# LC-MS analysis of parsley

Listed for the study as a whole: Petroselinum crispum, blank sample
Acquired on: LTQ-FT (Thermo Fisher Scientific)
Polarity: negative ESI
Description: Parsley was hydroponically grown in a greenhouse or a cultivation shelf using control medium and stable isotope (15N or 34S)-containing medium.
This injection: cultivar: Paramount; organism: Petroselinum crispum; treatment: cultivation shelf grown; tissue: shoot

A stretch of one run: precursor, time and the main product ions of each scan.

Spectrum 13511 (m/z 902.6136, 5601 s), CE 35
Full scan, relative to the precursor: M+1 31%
vs [>70%]: [857.8229]
s [30-70%]: [506.1938	754.9564	407.3713	593.3834	858.6133	866.3340	840.6229]
m [10-30%]: [884.5657	822.2036]

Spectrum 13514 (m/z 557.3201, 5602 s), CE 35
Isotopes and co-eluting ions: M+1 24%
vs [>70%]: [513.2159]
s [30-70%]: [480.3436]
m [10-30%]: [540.1339	476.4849]
w [<10%]: [353.4007	409.4533	283.2201	521.0789	538.5546	427.3214]

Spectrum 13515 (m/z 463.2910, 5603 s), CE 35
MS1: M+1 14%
vs [>70%]: [445.4046	447.3997]
s [30-70%]: [448.4422	417.2019	297.0530]
m [10-30%]: [356.9410	255.2711	443.1744]
w [<10%]: [446.2340	295.2335]

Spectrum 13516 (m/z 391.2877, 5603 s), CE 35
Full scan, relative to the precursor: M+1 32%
vs [>70%]: [345.2172]
s [30-70%]: [373.3991]
m [10-30%]: [327.2676]
w [<10%]: [374.4141	255.1964	337.3211	349.1049]

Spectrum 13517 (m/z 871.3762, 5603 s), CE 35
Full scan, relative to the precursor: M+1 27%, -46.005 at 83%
vs [>70%]: [681.4236	852.4111	721.4488	826.4866	824.7807]
s [30-70%]: [823.8066	495.1617	527.3394	853.7252	705.7101]

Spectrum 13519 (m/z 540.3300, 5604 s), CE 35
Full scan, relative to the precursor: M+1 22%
vs [>70%]: [480.3755]

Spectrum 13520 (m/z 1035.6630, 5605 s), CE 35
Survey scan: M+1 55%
vs [>70%]: [748.1377]
m [10-30%]: [967.4800	974.8596	993.6362	844.6429	622.2278	992.6000	757.8108	1018.6829]
w [<10%]: [990.3315]

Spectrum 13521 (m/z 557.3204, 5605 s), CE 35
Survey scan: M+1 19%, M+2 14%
vs [>70%]: [513.2181	480.2855]
m [10-30%]: [539.5701	507.4365	495.4600	429.0932	287.9772	340.3188	409.4617	469.0991]

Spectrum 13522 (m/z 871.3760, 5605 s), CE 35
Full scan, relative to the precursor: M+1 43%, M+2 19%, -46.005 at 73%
vs [>70%]: [852.8377]
s [30-70%]: [824.3233	465.1647	784.4044]
m [10-30%]: [577.7204	693.7996	787.5803	480.8227	826.4227	513.6171]

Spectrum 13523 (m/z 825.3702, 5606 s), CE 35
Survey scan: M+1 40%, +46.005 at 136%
vs [>70%]: [269.1411]
s [30-70%]: [563.3297	693.4745]
m [10-30%]: [545.1814]
w [<10%]: [675.4387	311.0901	494.3760	267.9707	443.3537	704.7084]

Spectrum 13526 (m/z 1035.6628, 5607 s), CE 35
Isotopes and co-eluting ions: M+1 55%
vs [>70%]: [1005.5095]
s [30-70%]: [992.2363	879.6797	779.8966]
m [10-30%]: [981.3601	942.4878	973.3879]

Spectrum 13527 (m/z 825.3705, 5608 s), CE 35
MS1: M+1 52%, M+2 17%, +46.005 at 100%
vs [>70%]: [269.0535]
s [30-70%]: [693.5215]
m [10-30%]: [563.3256	545.2780]
w [<10%]: [311.2324	443.1991	675.5496	807.0228	778.5262]

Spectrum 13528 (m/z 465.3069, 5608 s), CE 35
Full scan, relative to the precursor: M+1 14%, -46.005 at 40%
vs [>70%]: [419.1748]
m [10-30%]: [447.3851]
w [<10%]: [255.2755	448.3541	403.4878	446.4661	421.4310	449.3894	450.4046]

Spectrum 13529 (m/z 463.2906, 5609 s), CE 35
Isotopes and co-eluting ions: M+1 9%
vs [>70%]: [447.3800]
s [30-70%]: [445.4280	446.3962]
m [10-30%]: [448.3740	417.1668	357.1167	255.1906]
w [<10%]: [444.2515	208.9728	463.2899]

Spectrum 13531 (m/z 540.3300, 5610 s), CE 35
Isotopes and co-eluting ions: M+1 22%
vs [>70%]: [481.4085]
m [10-30%]: [480.5319]

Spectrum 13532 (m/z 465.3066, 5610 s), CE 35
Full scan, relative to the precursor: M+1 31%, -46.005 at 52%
vs [>70%]: [419.1783]
m [10-30%]: [255.3180]
w [<10%]: [447.4623	449.4710	448.4224]

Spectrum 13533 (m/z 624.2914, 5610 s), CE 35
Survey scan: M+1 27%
vs [>70%]: [540.2421]
m [10-30%]: [606.7332	605.6289	537.3107	604.0426	549.5293]
w [<10%]: [547.3140	312.3551	198.9282	311.2993]

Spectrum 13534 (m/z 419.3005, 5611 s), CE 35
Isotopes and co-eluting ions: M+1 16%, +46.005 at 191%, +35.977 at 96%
vs [>70%]: [401.2843]
s [30-70%]: [163.1136	372.9795	403.0400	331.1306]
m [10-30%]: [337.2232	355.4044	387.6538	376.2702	404.4041]

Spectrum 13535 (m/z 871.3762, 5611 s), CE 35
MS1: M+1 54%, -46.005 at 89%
vs [>70%]: [714.8116]
s [30-70%]: [827.6776	853.7884	461.4150	787.1457]
m [10-30%]: [810.7484	713.1033	572.2033	600.7048	839.8089]

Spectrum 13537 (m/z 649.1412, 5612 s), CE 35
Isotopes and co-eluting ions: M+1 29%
vs [>70%]: [605.2903]
m [10-30%]: [277.2479	631.4590	388.1879]
w [<10%]: [278.2914	511.1489	401.2598	538.2958	377.3774	573.5956]

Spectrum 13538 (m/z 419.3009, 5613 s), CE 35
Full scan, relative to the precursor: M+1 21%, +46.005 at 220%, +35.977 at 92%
vs [>70%]: [255.2494]

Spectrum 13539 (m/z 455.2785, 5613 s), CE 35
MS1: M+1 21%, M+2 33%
vs [>70%]: [409.3648]
m [10-30%]: [419.0755	408.3442	255.1888]
w [<10%]: [437.2869	432.7776	411.2747	436.5242]

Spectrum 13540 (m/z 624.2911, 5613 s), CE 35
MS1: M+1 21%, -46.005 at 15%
vs [>70%]: [540.2590]
s [30-70%]: [606.4481	291.2903]
m [10-30%]: [311.3263	605.5549	534.4705	277.0832	483.1052	340.3288	564.7488]

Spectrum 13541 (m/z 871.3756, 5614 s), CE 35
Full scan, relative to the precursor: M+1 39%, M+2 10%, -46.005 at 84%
vs [>70%]: [623.4620	828.4066	583.9995	639.6155	840.5041	542.3229]
s [30-70%]: [675.6075	854.5640	600.6683	844.7108]

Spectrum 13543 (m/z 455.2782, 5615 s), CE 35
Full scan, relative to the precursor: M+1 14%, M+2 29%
vs [>70%]: [409.3947]
s [30-70%]: [419.0717]
m [10-30%]: [408.3250	437.3180]
w [<10%]: [163.1083	411.2944	261.1796	363.4269	435.3548	397.3249]

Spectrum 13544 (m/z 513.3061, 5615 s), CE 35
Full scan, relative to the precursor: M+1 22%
vs [>70%]: [467.4476]
s [30-70%]: [469.2236	474.3057]
m [10-30%]: [164.8807	495.4747	163.0291	349.0751	453.3958	431.3177	455.2650]

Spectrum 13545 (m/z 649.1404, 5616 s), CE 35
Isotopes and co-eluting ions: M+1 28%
vs [>70%]: [605.2591]
m [10-30%]: [631.1906	277.3139	594.5273	278.1736]
w [<10%]: [603.6700	534.3649	607.3944	563.2473	547.2148]

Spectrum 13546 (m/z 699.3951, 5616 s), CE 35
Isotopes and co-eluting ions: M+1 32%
vs [>70%]: [653.2273]
m [10-30%]: [277.3471]
w [<10%]: [553.6048	463.3734	635.3038	638.8575	667.6611	513.0206	670.8505	445.2615]

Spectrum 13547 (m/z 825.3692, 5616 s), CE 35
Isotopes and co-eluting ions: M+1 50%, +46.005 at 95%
vs [>70%]: [269.1087]
s [30-70%]: [693.4776	563.2152]
m [10-30%]: [694.3909	270.0501	545.2636	564.3107]
w [<10%]: [311.0410	546.2717	676.5580]

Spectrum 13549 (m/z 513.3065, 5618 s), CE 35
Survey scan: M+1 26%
vs [>70%]: [467.5131	453.3676]
s [30-70%]: [349.2039	269.1646	329.3506	415.4665	333.8162	471.3875	279.1765]
m [10-30%]: [469.2128]

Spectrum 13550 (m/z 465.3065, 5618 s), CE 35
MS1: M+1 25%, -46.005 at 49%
vs [>70%]: [449.3704	420.1140]
w [<10%]: [256.2770	422.2531	451.4965	447.3995	404.8529]

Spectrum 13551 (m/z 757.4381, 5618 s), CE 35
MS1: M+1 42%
vs [>70%]: [679.2244	501.3707]
s [30-70%]: [739.2560]
m [10-30%]: [673.5676	500.3068	445.4236	703.8155	295.0764	710.8373	518.6321]

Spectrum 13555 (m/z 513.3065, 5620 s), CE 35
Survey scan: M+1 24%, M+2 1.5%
vs [>70%]: [468.2784	495.9374]
s [30-70%]: [478.2408	163.1068]
m [10-30%]: [497.4111	348.9704	422.7727	453.8298	458.3710	357.7040]

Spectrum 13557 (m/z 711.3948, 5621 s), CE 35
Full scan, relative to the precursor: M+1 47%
vs [>70%]: [665.1201]
s [30-70%]: [277.2939	513.1429]
m [10-30%]: [693.6713]
w [<10%]: [461.1746	665.8263	667.0720	553.4906	541.2721	634.8552]

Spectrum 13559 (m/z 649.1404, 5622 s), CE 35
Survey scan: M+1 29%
vs [>70%]: [606.4271]
s [30-70%]: [631.4982	277.2552]
m [10-30%]: [607.6281	497.5313	632.7689	614.2691	603.6982	573.4527	630.6451]

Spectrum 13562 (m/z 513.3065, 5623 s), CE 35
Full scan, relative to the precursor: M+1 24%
vs [>70%]: [496.2791]
s [30-70%]: [468.3197]
m [10-30%]: [478.2225	499.1495	416.2092	422.1833	370.2415	476.1463	278.2184	487.0248]

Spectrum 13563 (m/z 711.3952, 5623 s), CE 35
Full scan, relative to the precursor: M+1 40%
vs [>70%]: [665.3260]
s [30-70%]: [277.3229]
m [10-30%]: [513.1688	692.8642]
w [<10%]: [666.9449	682.4113	659.6424	451.2091	537.5505	467.2003]

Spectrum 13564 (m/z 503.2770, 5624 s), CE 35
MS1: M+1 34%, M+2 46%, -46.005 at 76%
vs [>70%]: [459.4996	485.4364	457.6661]
s [30-70%]: [457.0442	332.3364	294.8138	441.4064	411.4552	416.3825	468.3032]

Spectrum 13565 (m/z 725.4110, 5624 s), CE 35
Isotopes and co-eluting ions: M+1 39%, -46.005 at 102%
vs [>70%]: [319.1854	519.2746	459.3090	707.2936	480.5230]
s [30-70%]: [663.3682	447.4721	462.4333	680.8394	679.4692]

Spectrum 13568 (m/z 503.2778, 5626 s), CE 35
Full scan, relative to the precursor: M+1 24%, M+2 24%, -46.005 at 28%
vs [>70%]: [485.4172]
s [30-70%]: [457.0282	459.7059	484.4998]
m [10-30%]: [416.1388	439.3036	468.4622	460.8130	415.4724	356.4113]

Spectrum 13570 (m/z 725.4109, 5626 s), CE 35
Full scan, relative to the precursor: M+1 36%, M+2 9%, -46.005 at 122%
vs [>70%]: [653.3643	678.9983	246.1476	570.3923]
s [30-70%]: [433.2992	494.8394	679.6122	443.0879	649.3095	561.4634]

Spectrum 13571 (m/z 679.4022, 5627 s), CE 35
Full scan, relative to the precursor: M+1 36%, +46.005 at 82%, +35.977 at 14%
vs [>70%]: [211.1720]
s [30-70%]: [249.2382	635.2274	429.3327	447.3023]
m [10-30%]: [633.3156	557.3770	485.1740	443.2271	661.3766]

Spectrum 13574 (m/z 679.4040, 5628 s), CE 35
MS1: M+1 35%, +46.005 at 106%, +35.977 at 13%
vs [>70%]: [211.1449]
s [30-70%]: [249.2516	447.2173	429.3852	635.1967]
m [10-30%]: [557.4142	615.2411]
w [<10%]: [574.7589	633.5656	451.3221]

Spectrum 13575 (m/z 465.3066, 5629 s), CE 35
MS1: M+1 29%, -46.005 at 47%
vs [>70%]: [449.3534]
s [30-70%]: [420.1012]
m [10-30%]: [448.7232]
w [<10%]: [451.3531	447.3938	421.8353	450.2989	256.3215	419.3889]

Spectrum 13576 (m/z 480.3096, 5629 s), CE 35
vs [>70%]: [255.2516]
w [<10%]: [242.0268	224.1406]

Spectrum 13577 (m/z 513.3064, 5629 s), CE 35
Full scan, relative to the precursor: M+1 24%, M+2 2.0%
vs [>70%]: [469.3301	497.3761]
s [30-70%]: [439.4127	446.9999	415.1105	269.1803]
m [10-30%]: [509.6867	453.7635	477.3826	425.0457]

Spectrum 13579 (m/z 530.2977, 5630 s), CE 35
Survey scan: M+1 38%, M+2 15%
vs [>70%]: [480.3254]
m [10-30%]: [479.2186	494.2794	495.2573	458.3728	513.0744	294.2371]
w [<10%]: [471.4868	452.0808	256.0306]

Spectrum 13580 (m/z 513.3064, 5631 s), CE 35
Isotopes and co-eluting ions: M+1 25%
vs [>70%]: [469.3309	497.1651]
s [30-70%]: [483.9427	467.3773	471.1419]
m [10-30%]: [497.9118	477.9131	507.3188	449.1163	363.3576]

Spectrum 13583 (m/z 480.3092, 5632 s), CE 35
vs [>70%]: [255.3120]
w [<10%]: [224.0166	242.1702]

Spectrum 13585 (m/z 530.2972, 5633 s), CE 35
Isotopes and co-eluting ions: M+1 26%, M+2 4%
vs [>70%]: [480.4185]
s [30-70%]: [494.5335	479.4157]
m [10-30%]: [512.3100	511.3737	484.1890	486.1537	242.3051]
w [<10%]: [384.2341	256.1220]

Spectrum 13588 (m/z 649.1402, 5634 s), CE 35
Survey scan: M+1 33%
vs [>70%]: [606.2774]
s [30-70%]: [631.3930]
m [10-30%]: [573.3853	297.2081	480.1003	593.3515	479.2260	589.6876	605.5699	604.1403]

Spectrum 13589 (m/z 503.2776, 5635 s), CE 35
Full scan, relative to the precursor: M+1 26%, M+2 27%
vs [>70%]: [468.2910]
s [30-70%]: [458.3100	460.5635]
m [10-30%]: [469.3404	486.4045	459.4065	416.3654	414.2344]
w [<10%]: [291.9770	485.4528]

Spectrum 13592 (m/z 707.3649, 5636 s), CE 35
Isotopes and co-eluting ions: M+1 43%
vs [>70%]: [279.2889	383.2371	689.4554]
s [30-70%]: [663.5816]
m [10-30%]: [671.4296	429.2794	661.0370	690.9933	589.5020	427.2291]

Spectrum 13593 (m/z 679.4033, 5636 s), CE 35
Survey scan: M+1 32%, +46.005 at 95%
vs [>70%]: [211.2279	249.2362]
s [30-70%]: [448.3396	447.2963	429.3167	250.1565]
m [10-30%]: [212.1961	430.3308	636.1340	616.3513]

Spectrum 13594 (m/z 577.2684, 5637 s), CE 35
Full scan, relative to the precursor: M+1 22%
vs [>70%]: [225.0785	299.0977]
s [30-70%]: [533.1636]
m [10-30%]: [531.2602]
w [<10%]: [316.9745	541.4006	521.3878	164.9099	427.2031	478.2900]

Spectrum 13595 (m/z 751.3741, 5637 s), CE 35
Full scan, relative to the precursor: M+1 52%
vs [>70%]: [663.2425	621.1780]
s [30-70%]: [579.1434	705.1342]
m [10-30%]: [509.2201]
w [<10%]: [498.1486	708.5568	605.0646	703.3456	683.4468]

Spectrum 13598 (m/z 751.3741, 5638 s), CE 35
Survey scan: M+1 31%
vs [>70%]: [663.0717	621.1495]
s [30-70%]: [579.2972]
m [10-30%]: [705.2259	733.5474	467.0901	509.2159]
w [<10%]: [578.6175	425.2363	550.8472]

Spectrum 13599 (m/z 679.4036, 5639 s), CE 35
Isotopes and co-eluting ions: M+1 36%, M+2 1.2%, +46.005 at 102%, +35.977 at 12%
vs [>70%]: [249.1861	211.1029]
s [30-70%]: [250.1738	430.3575	212.2266	448.3062	429.3946	636.1213]
m [10-30%]: [447.2305	662.2091]

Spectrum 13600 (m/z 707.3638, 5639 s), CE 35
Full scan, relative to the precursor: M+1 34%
vs [>70%]: [279.3226]
m [10-30%]: [663.2742	689.8376	383.1652	688.9432	591.2125]
w [<10%]: [647.3450	690.5329	660.3270	391.3645]

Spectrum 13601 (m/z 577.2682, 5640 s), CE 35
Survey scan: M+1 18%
vs [>70%]: [299.2141	225.0814]
s [30-70%]: [533.2421]
m [10-30%]: [532.4059]
w [<10%]: [460.3530	521.5527	317.0920	225.9280	207.0533	558.7037]

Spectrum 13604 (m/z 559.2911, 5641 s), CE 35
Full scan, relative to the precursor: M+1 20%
vs [>70%]: [513.1682	515.5014	540.6322]
s [30-70%]: [523.3513	398.8559	429.4551]
m [10-30%]: [486.2582	521.6017	496.3787	485.3967]

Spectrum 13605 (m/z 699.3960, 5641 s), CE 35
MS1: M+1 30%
vs [>70%]: [277.3208]
m [10-30%]: [681.6245	581.3185	377.3984	639.5118]
w [<10%]: [643.7177	432.0524	638.1896	628.7401	561.8140]

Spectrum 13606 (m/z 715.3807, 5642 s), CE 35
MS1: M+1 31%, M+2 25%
vs [>70%]: [679.3781]
m [10-30%]: [447.1635	211.1201]
w [<10%]: [461.3522	669.1468	429.2963	487.0822	668.4119	637.2151	516.6744]

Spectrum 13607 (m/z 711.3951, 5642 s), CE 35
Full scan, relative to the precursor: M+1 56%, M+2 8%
vs [>70%]: [667.2110	459.4417]
s [30-70%]: [460.4484	694.8281	669.2095	651.0346]
m [10-30%]: [514.0245	425.3277	685.1080	697.6829]

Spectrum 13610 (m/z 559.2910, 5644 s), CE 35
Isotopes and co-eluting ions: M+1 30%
vs [>70%]: [480.4857	541.1046	469.8011	532.4389]
s [30-70%]: [369.0486	514.3785	309.2027	481.5720	471.3293	538.3196]

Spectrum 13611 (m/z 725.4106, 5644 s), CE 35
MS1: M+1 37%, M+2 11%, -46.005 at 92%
vs [>70%]: [680.4764	681.3653	712.3947]
s [30-70%]: [444.4047	385.1426	580.8840]
m [10-30%]: [711.4579	603.4609	710.7313	620.4537]

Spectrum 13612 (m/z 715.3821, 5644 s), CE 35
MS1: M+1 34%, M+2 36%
vs [>70%]: [679.2537]
m [10-30%]: [447.2687]
w [<10%]: [697.7103	669.0099	249.1307	429.2474	671.1641	699.7285	403.1364	681.4028]

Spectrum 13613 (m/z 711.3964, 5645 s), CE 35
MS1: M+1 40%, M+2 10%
vs [>70%]: [459.5014	667.2043]
s [30-70%]: [695.5190	617.3434	458.8749]
m [10-30%]: [391.3108	694.5481	628.9611	457.3474	633.7343]

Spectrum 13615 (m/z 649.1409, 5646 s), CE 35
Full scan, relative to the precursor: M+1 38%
vs [>70%]: [605.2795]
m [10-30%]: [575.2956	503.5306]
w [<10%]: [631.4128	564.5583	603.1591	458.4547	630.2307	399.2272	286.2810]

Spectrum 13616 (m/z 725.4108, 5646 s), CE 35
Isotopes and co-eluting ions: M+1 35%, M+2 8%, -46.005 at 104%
vs [>70%]: [681.1855]
m [10-30%]: [599.6302	573.5723	712.6244	709.2130	453.0790	641.3167	551.3070	666.8932	432.1319]

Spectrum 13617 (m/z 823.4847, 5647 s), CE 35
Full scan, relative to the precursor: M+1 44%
vs [>70%]: [786.7580]
s [30-70%]: [787.6652	777.5173]
m [10-30%]: [805.4617	804.6730	803.3369	608.3865	641.3959	776.5444	583.4219]

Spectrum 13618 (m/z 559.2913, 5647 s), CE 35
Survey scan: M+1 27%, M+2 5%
vs [>70%]: [514.2264]
s [30-70%]: [523.6773]
m [10-30%]: [421.7066	321.0950	277.3207	399.0780	484.5089	516.3878	522.5301	297.3099]

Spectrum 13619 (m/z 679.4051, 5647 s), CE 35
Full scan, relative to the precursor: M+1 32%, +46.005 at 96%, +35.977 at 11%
vs [>70%]: [211.1977]
s [30-70%]: [212.1937	249.1258]
m [10-30%]: [431.4596	250.2160	429.3387	448.2937	449.3162	251.1595	430.4187]

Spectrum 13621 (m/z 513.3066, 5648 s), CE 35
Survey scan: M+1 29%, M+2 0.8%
vs [>70%]: [495.4628	467.3677]
s [30-70%]: [477.3742]
m [10-30%]: [469.4250	493.2431	472.2903	349.1270	410.9944]
w [<10%]: [452.0562	158.8843]

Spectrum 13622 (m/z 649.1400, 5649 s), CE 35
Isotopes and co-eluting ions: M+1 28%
vs [>70%]: [605.1617]
m [10-30%]: [630.6533	494.2805	594.5757	497.5814	603.8333]
w [<10%]: [607.2291	640.6391	631.5750	587.1104]

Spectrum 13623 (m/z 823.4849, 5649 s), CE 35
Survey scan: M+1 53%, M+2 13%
vs [>70%]: [786.9016	804.7567	787.8077	777.2087]
s [30-70%]: [776.3146	462.2559	604.6608	622.5236	610.6550]
m [10-30%]: [796.1927]

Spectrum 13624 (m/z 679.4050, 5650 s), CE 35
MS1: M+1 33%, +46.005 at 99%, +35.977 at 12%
vs [>70%]: [211.1681]
s [30-70%]: [448.1860	431.4788	449.3167	212.2439	430.4230]
m [10-30%]: [637.2635	447.1492	486.1104	213.1755]

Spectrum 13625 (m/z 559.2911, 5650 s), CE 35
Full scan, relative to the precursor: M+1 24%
vs [>70%]: [514.2446]
s [30-70%]: [484.3934]
m [10-30%]: [524.3990	540.2272	500.3671	487.2758]
w [<10%]: [455.8428	522.3083	481.2099	523.5037]

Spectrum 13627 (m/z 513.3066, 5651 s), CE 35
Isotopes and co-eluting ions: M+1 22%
vs [>70%]: [495.5269]
s [30-70%]: [467.3910	349.2438]
m [10-30%]: [224.9456	491.9692	331.4106	333.1533	277.2249	433.6539]
w [<10%]: [366.7941]

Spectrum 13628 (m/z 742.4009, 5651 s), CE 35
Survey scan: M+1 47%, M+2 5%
vs [>70%]: [311.2805	724.6651	412.4623	706.1345	696.4931]
s [30-70%]: [475.0506	265.1737	428.7968	418.9579	738.8524]

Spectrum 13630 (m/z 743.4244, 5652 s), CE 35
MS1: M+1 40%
vs [>70%]: [507.4149]
m [10-30%]: [279.1003	725.4518	500.5552]
w [<10%]: [697.3063	412.2964	293.2296	283.3302	509.4857	506.2631]

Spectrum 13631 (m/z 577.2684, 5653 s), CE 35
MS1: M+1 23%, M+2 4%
vs [>70%]: [225.0056	299.1222]
m [10-30%]: [300.0629	226.0377]
w [<10%]: [277.3027	207.1181	317.2930	164.8784	278.1205	227.0607]

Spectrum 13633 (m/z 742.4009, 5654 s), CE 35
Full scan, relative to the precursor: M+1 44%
vs [>70%]: [544.3430	666.2062	411.6869	412.4521]
s [30-70%]: [698.2390	724.4484	490.2913	587.4484	419.3859	658.3972]

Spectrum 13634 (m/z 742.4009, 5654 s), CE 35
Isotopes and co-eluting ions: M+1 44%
vs [>70%]: [507.4875]
m [10-30%]: [725.6860	412.4532	279.3479	699.1597	413.3926]
w [<10%]: [680.3015	293.2182	735.6263	406.3366]

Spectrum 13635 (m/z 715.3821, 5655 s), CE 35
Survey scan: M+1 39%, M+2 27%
vs [>70%]: [680.3345]
s [30-70%]: [679.2836]
m [10-30%]: [249.2921]
w [<10%]: [211.2141	429.3210	430.5108	461.2311	699.8445	250.1454	711.3564]

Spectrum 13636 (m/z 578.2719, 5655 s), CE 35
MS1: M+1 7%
vs [>70%]: [225.0332	299.1208]
m [10-30%]: [300.2756]
w [<10%]: [207.1490	226.0280	559.6020	164.9468	317.1404	470.2053	278.1879]

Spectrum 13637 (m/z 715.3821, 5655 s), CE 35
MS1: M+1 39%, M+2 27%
vs [>70%]: [679.2772]
s [30-70%]: [680.2862]
m [10-30%]: [681.2314	211.2316	699.3602]
w [<10%]: [670.8666	447.4346	571.4963	429.3621	553.2239]

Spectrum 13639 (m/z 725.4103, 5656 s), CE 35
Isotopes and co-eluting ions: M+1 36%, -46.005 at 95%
vs [>70%]: [679.2559]
m [10-30%]: [707.4205]
w [<10%]: [468.8972	687.1124	685.2361	664.8561	447.2342	490.4548	429.0690	445.4319]

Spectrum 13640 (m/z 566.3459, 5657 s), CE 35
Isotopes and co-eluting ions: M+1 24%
vs [>70%]: [506.3491]
w [<10%]: [520.6183]

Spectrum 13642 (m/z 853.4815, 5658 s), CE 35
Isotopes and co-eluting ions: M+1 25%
vs [>70%]: [807.1905]
s [30-70%]: [835.0728	809.6406	810.7152	521.9532]
m [10-30%]: [632.6341	789.3598	835.8656	808.7706	294.0684]

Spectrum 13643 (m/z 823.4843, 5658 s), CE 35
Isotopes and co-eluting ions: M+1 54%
vs [>70%]: [534.5856]
s [30-70%]: [788.4534	494.2560	786.8043	787.5366]
m [10-30%]: [584.6473	728.5870	613.5102	780.4767	452.3275]

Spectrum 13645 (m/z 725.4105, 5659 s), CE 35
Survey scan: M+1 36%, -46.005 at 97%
vs [>70%]: [679.2299]
m [10-30%]: [604.8524]
w [<10%]: [447.1950	681.2421	509.4918	579.5351	490.5721	444.1852	707.6265	635.2545]

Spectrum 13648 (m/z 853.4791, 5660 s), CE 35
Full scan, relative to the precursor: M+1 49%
vs [>70%]: [807.5699	806.9097]
m [10-30%]: [816.2585	635.5150	793.3557	826.4020	343.1758	814.7860	523.4676	540.9789]

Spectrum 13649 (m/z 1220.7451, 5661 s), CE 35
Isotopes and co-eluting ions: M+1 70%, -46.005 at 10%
vs [>70%]: [1160.1150]
s [30-70%]: [577.4014	1192.5771]

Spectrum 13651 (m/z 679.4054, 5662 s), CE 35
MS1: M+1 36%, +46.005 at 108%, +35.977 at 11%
vs [>70%]: [211.1304	249.2731]
s [30-70%]: [447.1803	429.2501]
m [10-30%]: [485.0695	415.4207]
w [<10%]: [253.1867	661.4313	443.4375]

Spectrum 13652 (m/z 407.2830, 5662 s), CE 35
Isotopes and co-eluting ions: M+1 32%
vs [>70%]: [389.4131]
w [<10%]: [343.3964]

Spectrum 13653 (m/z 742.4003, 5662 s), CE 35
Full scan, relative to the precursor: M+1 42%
vs [>70%]: [508.5637]
s [30-70%]: [507.5067]
m [10-30%]: [697.9069	682.5228	280.1495	412.2736]
w [<10%]: [414.2564	725.4710	533.2593	279.1680]

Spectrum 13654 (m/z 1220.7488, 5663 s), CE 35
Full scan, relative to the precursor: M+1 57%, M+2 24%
vs [>70%]: [1187.8868	597.4316	1148.5170	1167.7595	1203.1185	1157.4362]
s [30-70%]: [889.6877	578.0928	880.6791]

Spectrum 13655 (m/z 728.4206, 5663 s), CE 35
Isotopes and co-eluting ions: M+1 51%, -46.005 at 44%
vs [>70%]: [580.2434	496.2781	404.4076]
s [30-70%]: [582.3633	682.1387	710.3717	269.1998	681.3026	279.3183	534.4067]

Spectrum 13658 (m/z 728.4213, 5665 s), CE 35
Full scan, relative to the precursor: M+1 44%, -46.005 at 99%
vs [>70%]: [682.3311	496.2180]
s [30-70%]: [681.1696	713.5016	591.8397	588.4917	296.2378]
m [10-30%]: [664.6299	709.8452	338.2902]

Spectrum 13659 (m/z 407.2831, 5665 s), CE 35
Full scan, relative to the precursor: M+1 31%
vs [>70%]: [389.3607]
w [<10%]: [343.3527]

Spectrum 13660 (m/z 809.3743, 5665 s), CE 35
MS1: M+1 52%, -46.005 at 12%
vs [>70%]: [762.5127]
s [30-70%]: [763.7216	790.6849	478.4539	746.6025]
m [10-30%]: [576.5286	714.8310	744.9981	681.0395	773.3691]

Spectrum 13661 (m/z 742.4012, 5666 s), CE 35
vs [>70%]: [508.3427]
s [30-70%]: [507.3592	681.2083]
m [10-30%]: [413.1259	488.4069	726.1578	598.3384	714.1251	256.2650	431.9980]

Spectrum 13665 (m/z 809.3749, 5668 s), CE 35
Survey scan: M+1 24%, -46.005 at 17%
vs [>70%]: [763.5727	791.0572	762.3479]
m [10-30%]: [479.3480	714.1501	399.3873	405.0978	725.2596	711.4539	478.6992]

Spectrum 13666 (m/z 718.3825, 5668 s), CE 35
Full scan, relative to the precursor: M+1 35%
vs [>70%]: [680.3107	679.2133]
s [30-70%]: [701.3984	699.4642]
m [10-30%]: [700.3262	681.4110	682.3054	671.8184	318.2577	448.3848]

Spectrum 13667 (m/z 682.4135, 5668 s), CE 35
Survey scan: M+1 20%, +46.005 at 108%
vs [>70%]: [249.1725	250.0965]
s [30-70%]: [431.3845	210.8690	449.2324	212.2344	429.4803]
m [10-30%]: [664.5257	415.4212	645.3799]

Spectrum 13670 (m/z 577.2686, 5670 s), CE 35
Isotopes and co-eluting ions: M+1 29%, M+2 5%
vs [>70%]: [225.0384	299.1201]
m [10-30%]: [277.3333]
w [<10%]: [206.9412	300.0585	164.9223	559.3455	225.9880	197.0400]

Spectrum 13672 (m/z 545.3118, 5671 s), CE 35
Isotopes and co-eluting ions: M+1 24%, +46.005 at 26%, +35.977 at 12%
vs [>70%]: [319.2015]
s [30-70%]: [291.2989]
m [10-30%]: [379.3529	481.2414	509.3329	421.1538]
w [<10%]: [348.8146	301.2394	334.9017	502.4466]

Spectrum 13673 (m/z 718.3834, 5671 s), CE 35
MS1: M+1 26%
vs [>70%]: [680.2734	679.2770]
s [30-70%]: [681.3831]
m [10-30%]: [672.0200	211.2699	682.3970	447.2839	529.7817	683.2083	699.4458]

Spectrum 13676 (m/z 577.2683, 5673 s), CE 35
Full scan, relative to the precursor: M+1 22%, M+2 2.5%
vs [>70%]: [224.9713	299.1685]
m [10-30%]: [277.3130]
w [<10%]: [206.9519	164.9314	425.0698	317.0375	558.9745]

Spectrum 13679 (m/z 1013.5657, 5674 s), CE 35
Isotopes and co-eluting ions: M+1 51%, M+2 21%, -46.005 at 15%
vs [>70%]: [760.6403	996.1003	683.4996	993.0380	941.7179]
s [30-70%]: [939.5789	809.5044	995.4238	994.4221	567.6619]

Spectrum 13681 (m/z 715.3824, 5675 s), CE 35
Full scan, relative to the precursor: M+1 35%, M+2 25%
vs [>70%]: [679.2364]
w [<10%]: [211.2039	447.1851	249.1953	429.3013]

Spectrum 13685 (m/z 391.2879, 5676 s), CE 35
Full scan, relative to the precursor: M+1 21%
vs [>70%]: [345.2201]
s [30-70%]: [373.3206]
w [<10%]: [337.1765	372.3214	375.2205	374.2851	347.4061	323.3098	276.1779]

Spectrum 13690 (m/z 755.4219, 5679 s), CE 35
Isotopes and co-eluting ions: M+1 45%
vs [>70%]: [709.6003]
m [10-30%]: [457.5049	708.9465	475.4305]
w [<10%]: [711.1213	691.5037	490.4922	251.3024	631.2642	687.5046]

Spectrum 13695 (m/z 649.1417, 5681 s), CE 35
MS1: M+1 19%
vs [>70%]: [605.3514]
m [10-30%]: [604.7022	613.3539	631.5746	614.2474	584.8154]
w [<10%]: [479.5389	325.2536	279.2027	312.1841]

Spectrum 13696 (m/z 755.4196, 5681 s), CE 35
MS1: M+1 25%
vs [>70%]: [709.4901]
m [10-30%]: [457.3499	691.2653	221.1094	253.2547]
w [<10%]: [475.2534	708.1896	251.2846	701.6991	487.4249]

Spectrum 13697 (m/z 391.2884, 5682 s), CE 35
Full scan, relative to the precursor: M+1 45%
vs [>70%]: [345.3099]
s [30-70%]: [373.3029]
m [10-30%]: [327.2752]
w [<10%]: [374.4186	337.0633	375.3032]

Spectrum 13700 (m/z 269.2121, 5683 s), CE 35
vs [>70%]: [225.1609]
s [30-70%]: [250.9269	223.1604]
w [<10%]: [183.1175	197.1297	148.8647	227.2076	201.1256	214.0678	254.1084]
